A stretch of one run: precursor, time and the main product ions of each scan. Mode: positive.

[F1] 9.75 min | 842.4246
mass=89.060, height=5
mass=103.076, height=100
mass=104.079, height=5
mass=147.047, height=9
mass=147.101, height=25
mass=167.055, height=6
mass=225.043, height=5
mass=237.079, height=7
mass=239.095, height=13
mass=299.061, height=10

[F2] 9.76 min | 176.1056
mass=82.053, height=35
mass=93.045, height=8
mass=94.053, height=17
mass=95.061, height=21
mass=108.068, height=10
mass=134.071, height=55
mass=135.079, height=100
mass=136.086, height=10
mass=161.082, height=9
mass=176.106, height=63

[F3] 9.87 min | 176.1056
mass=82.053, height=28
mass=93.045, height=9
mass=94.053, height=17
mass=95.061, height=20
mass=108.068, height=9
mass=134.071, height=57
mass=135.079, height=100
mass=136.086, height=12
mass=161.082, height=8
mass=176.106, height=53

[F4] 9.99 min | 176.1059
mass=82.053, height=28
mass=93.045, height=9
mass=94.053, height=16
mass=95.061, height=19
mass=108.068, height=9
mass=134.071, height=59
mass=135.079, height=100
mass=136.086, height=12
mass=161.082, height=8
mass=176.106, height=50

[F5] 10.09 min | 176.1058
mass=82.053, height=30
mass=93.045, height=8
mass=94.053, height=18
mass=95.061, height=21
mass=108.068, height=9
mass=134.071, height=57
mass=135.079, height=100
mass=136.086, height=11
mass=161.082, height=8
mass=176.106, height=57

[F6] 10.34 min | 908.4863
mass=87.045, height=4
mass=89.060, height=10
mass=91.058, height=6
mass=95.017, height=9
mass=103.076, height=100
mass=104.080, height=6
mass=133.086, height=6
mass=147.047, height=6
mass=147.102, height=20
mass=225.043, height=6

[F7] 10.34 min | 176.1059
mass=82.053, height=25
mass=93.045, height=8
mass=94.053, height=15
mass=95.061, height=18
mass=134.071, height=52
mass=135.079, height=100
mass=136.074, height=8
mass=136.086, height=14
mass=161.082, height=7
mass=176.106, height=56

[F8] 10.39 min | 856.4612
mass=89.060, height=11
mass=91.058, height=6
mass=95.017, height=8
mass=103.076, height=100
mass=104.080, height=5
mass=133.088, height=6
mass=147.049, height=9
mass=147.101, height=20
mass=225.043, height=7
mass=299.062, height=7

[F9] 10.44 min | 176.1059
mass=82.053, height=27
mass=93.045, height=8
mass=94.053, height=15
mass=95.061, height=20
mass=108.068, height=8
mass=134.071, height=55
mass=135.079, height=100
mass=136.086, height=12
mass=161.082, height=7
mass=176.106, height=53

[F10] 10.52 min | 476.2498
mass=111.046, height=17
mass=155.070, height=100
mass=156.076, height=12
mass=173.081, height=21
mass=200.237, height=56
mass=201.243, height=11
mass=217.108, height=20
mass=389.188, height=15
mass=433.207, height=75
mass=434.210, height=21

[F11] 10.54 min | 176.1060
mass=82.053, height=27
mass=93.045, height=8
mass=94.053, height=15
mass=95.061, height=20
mass=108.068, height=8
mass=134.071, height=54
mass=135.079, height=100
mass=136.074, height=8
mass=136.086, height=13
mass=176.105, height=56

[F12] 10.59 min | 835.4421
mass=89.061, height=14
mass=91.058, height=6
mass=95.016, height=9
mass=103.076, height=100
mass=104.079, height=5
mass=133.086, height=6
mass=147.047, height=9
mass=147.102, height=19
mass=225.046, height=6
mass=299.062, height=8

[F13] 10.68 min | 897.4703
mass=89.060, height=13
mass=95.016, height=6
mass=103.076, height=100
mass=104.080, height=6
mass=133.086, height=7
mass=147.047, height=6
mass=147.101, height=20
mass=225.042, height=6
mass=299.061, height=4
mass=309.279, height=19

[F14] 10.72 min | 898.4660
mass=89.061, height=9
mass=91.058, height=4
mass=95.016, height=5
mass=103.076, height=100
mass=104.079, height=5
mass=133.088, height=7
mass=147.047, height=8
mass=147.102, height=20
mass=225.043, height=7
mass=309.279, height=18

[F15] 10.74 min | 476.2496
mass=90.978, height=5
mass=111.046, height=12
mass=155.070, height=100
mass=173.081, height=22
mass=200.237, height=82
mass=201.241, height=18
mass=217.107, height=22
mass=389.188, height=12
mass=433.206, height=80
mass=434.209, height=18

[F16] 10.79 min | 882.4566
mass=89.061, height=9
mass=95.017, height=6
mass=103.076, height=100
mass=147.102, height=17
mass=225.046, height=5
mass=855.632, height=5
mass=882.452, height=5

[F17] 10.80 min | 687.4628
mass=90.978, height=1
mass=103.077, height=6
mass=184.891, height=1
mass=226.956, height=1
mass=270.315, height=12
mass=271.318, height=10
mass=670.082, height=1
mass=670.580, height=3
mass=670.830, height=1
mass=687.465, height=100

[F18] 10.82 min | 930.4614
mass=90.978, height=26
mass=103.076, height=100
mass=147.103, height=15
mass=158.964, height=24
mass=184.891, height=6
mass=226.951, height=32
mass=320.867, height=6
mass=886.313, height=6
mass=890.858, height=5
mass=930.463, height=12

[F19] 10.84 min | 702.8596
mass=90.977, height=40
mass=103.076, height=6
mass=158.964, height=50
mass=226.951, height=100
mass=227.955, height=5
mass=255.236, height=6
mass=294.939, height=7
mass=309.279, height=5
mass=362.927, height=18
mass=430.915, height=4

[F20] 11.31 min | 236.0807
mass=155.070, height=37
mass=163.030, height=18
mass=169.933, height=12
mass=183.912, height=21
mass=201.922, height=26
mass=203.941, height=17
mass=213.922, height=100
mass=219.933, height=12
mass=231.937, height=17
mass=236.080, height=48

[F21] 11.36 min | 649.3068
mass=83.050, height=5
mass=111.046, height=22
mass=155.070, height=100
mass=156.075, height=5
mass=173.083, height=19
mass=217.110, height=24
mass=649.316, height=13

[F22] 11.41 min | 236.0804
mass=155.070, height=30
mass=163.028, height=16
mass=169.933, height=18
mass=183.912, height=23
mass=201.926, height=28
mass=203.941, height=21
mass=213.923, height=100
mass=214.086, height=10
mass=231.933, height=16
mass=236.080, height=34

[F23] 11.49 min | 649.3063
mass=111.045, height=14
mass=155.070, height=100
mass=156.076, height=5
mass=173.083, height=28
mass=217.107, height=33

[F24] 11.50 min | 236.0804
mass=155.070, height=26
mass=163.030, height=11
mass=169.935, height=15
mass=183.912, height=24
mass=201.926, height=25
mass=203.938, height=19
mass=213.922, height=100
mass=219.933, height=8
mass=231.933, height=17
mass=236.084, height=35

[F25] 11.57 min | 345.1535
mass=111.045, height=6
mass=123.072, height=5
mass=155.071, height=40
mass=173.083, height=28
mass=217.109, height=9
mass=294.872, height=11
mass=296.824, height=5
mass=322.869, height=47
mass=345.151, height=100

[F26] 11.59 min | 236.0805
mass=155.070, height=25
mass=163.030, height=12
mass=169.933, height=15
mass=183.912, height=20
mass=201.926, height=24
mass=203.939, height=19
mass=213.923, height=100
mass=219.933, height=11
mass=231.933, height=15
mass=236.080, height=28

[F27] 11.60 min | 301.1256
mass=81.071, height=3
mass=195.898, height=4
mass=224.901, height=7
mass=226.896, height=4
mass=251.890, height=17
mass=254.851, height=11
mass=254.891, height=6
mass=256.854, height=4
mass=277.869, height=5
mass=301.125, height=100

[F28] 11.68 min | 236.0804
mass=155.070, height=24
mass=169.933, height=12
mass=183.912, height=25
mass=201.923, height=26
mass=203.939, height=18
mass=213.923, height=100
mass=214.086, height=10
mass=219.937, height=13
mass=231.933, height=20
mass=236.080, height=38

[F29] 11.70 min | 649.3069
mass=111.045, height=9
mass=127.076, height=5
mass=129.056, height=5
mass=155.070, height=100
mass=156.075, height=6
mass=173.084, height=23
mass=217.111, height=33
mass=641.035, height=4

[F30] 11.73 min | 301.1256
mass=84.961, height=3
mass=198.012, height=3
mass=224.902, height=3
mass=251.890, height=17
mass=254.852, height=6
mass=267.897, height=3
mass=277.868, height=5
mass=301.126, height=100

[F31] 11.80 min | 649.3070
mass=111.046, height=16
mass=127.077, height=4
mass=155.072, height=100
mass=156.075, height=17
mass=173.083, height=23
mass=217.110, height=36
mass=385.927, height=4
mass=410.327, height=4
mass=529.393, height=5

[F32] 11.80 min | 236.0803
mass=155.070, height=32
mass=163.028, height=14
mass=169.933, height=15
mass=183.912, height=24
mass=201.922, height=24
mass=203.938, height=20
mass=213.922, height=100
mass=214.089, height=11
mass=231.933, height=19
mass=236.080, height=40

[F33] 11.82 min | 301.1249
mass=77.887, height=2
mass=81.912, height=2
mass=84.961, height=3
mass=99.131, height=2
mass=130.147, height=2
mass=152.066, height=3
mass=195.899, height=2
mass=206.890, height=4
mass=254.852, height=3
mass=301.125, height=100

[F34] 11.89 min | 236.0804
mass=155.070, height=36
mass=163.028, height=15
mass=169.935, height=16
mass=183.915, height=23
mass=201.923, height=27
mass=203.938, height=22
mass=213.922, height=100
mass=214.089, height=15
mass=231.933, height=14
mass=236.080, height=47

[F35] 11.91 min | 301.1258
mass=91.926, height=3
mass=120.135, height=3
mass=251.888, height=5
mass=256.887, height=3
mass=301.126, height=100

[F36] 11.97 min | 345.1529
mass=155.072, height=19
mass=173.083, height=20
mass=217.108, height=5
mass=294.871, height=8
mass=322.868, height=20
mass=345.152, height=100

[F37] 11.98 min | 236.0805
mass=155.070, height=34
mass=163.028, height=15
mass=169.933, height=15
mass=183.912, height=25
mass=201.922, height=27
mass=203.939, height=18
mass=213.923, height=100
mass=214.089, height=10
mass=231.933, height=14
mass=236.080, height=42

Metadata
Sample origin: Homo sapiens
Instrument: Q Exactive
Study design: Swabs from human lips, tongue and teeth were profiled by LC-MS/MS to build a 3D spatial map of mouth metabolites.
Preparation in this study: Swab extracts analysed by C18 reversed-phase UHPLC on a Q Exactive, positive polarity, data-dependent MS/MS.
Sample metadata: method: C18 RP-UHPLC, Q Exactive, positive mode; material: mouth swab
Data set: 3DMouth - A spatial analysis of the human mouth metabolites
